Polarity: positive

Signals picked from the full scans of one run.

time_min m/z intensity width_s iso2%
11.32 126.955 4.3e3 7 -
11.32 260.922 4.2e3 7 -
11.33 259.895 3.9e3 4 -
11.34 219.899 5.2e3 8 -
11.34 231.904 4.1e3 12 -
11.35 248.897 3.8e3 2 -
11.37 272.929 3.3e3 4 -
11.37 305.898 3.0e3 13 -
11.41 261.898 3.6e3 10 -
11.42 261.895 4.0e3 4 -
11.42 218.977 4.3e3 4 -
11.42 258.887 3.5e3 21 -
11.42 216.086 3.1e3 13 -
11.43 290.944 5.1e3 5 -
11.44 257.979 4.6e3 3 -
11.44 126.990 3.6e3 2 -
11.45 247.894 3.9e3 3 -
11.45 260.922 3.8e3 5 -
11.46 248.900 3.5e3 5 -
11.47 231.904 4.0e3 6 -
11.47 272.933 3.9e3 3 -
11.47 176.558 3.4e3 3 -
11.49 220.023 4.3e3 15 -
11.50 77.037 1.8e4 1 -
11.50 198.939 1.7e4 2 -
11.50 220.873 1.2e4 3 -
11.50 100.110 1.1e4 2 -
11.50 231.907 9.4e3 23 -
11.50 192.940 4.4e3 2 -
11.50 464.813 4.4e3 3 -
11.50 317.051 3.2e3 28 -
11.51 273.951 1.3e4 37 -
11.51 255.942 1.0e4 23 -
11.51 247.894 4.2e3 4 -
11.51 239.966 3.2e3 25 -
11.51 272.929 3.8e3 4 -
11.52 237.074 4.2e3 20 -
11.52 307.907 4.1e3 15 -
11.52 355.041 3.2e3 5 -
11.53 218.974 4.2e3 2 -
11.53 279.903 3.8e3 3 -
11.55 219.899 4.4e3 13 -
11.56 220.166 4.4e3 59 -
11.57 279.092 5.5e3 6 -
11.60 257.975 4.9e3 9 -
11.60 176.973 3.1e3 3 -
11.61 279.907 3.7e3 4 -
11.63 272.933 3.8e3 12 -
11.66 273.951 1.2e4 2 -
11.67 176.554 3.7e3 27 -
11.67 279.092 5.2e3 3 -
11.68 218.977 4.2e3 7 -
11.68 176.972 3.6e3 6 -
11.69 257.975 5.2e3 3 -
11.69 261.898 3.5e3 6 -
11.70 220.023 5.1e3 14 -
11.75 279.092 5.6e3 3 -
11.77 279.907 4.0e3 2 -
11.78 272.933 3.7e3 8 -
11.78 219.896 3.7e3 10 -
11.79 261.898 3.4e3 14 -
11.83 257.979 5.6e3 15 -
11.83 231.907 4.6e3 2 -
11.84 279.910 3.6e3 10 -
11.84 257.975 5.6e3 7 -
11.85 220.026 5.2e3 2 -
11.86 231.904 4.4e3 4 -
11.87 145.000 3.6e3 49 -
11.87 274.965 3.0e3 2 -
11.87 218.974 3.7e3 6 -
11.88 218.977 3.8e3 6 -
11.88 272.936 3.6e3 4 -
11.92 200.992 3.4e3 3 -
11.93 237.074 4.4e3 17 -
11.96 219.896 3.0e3 3 -
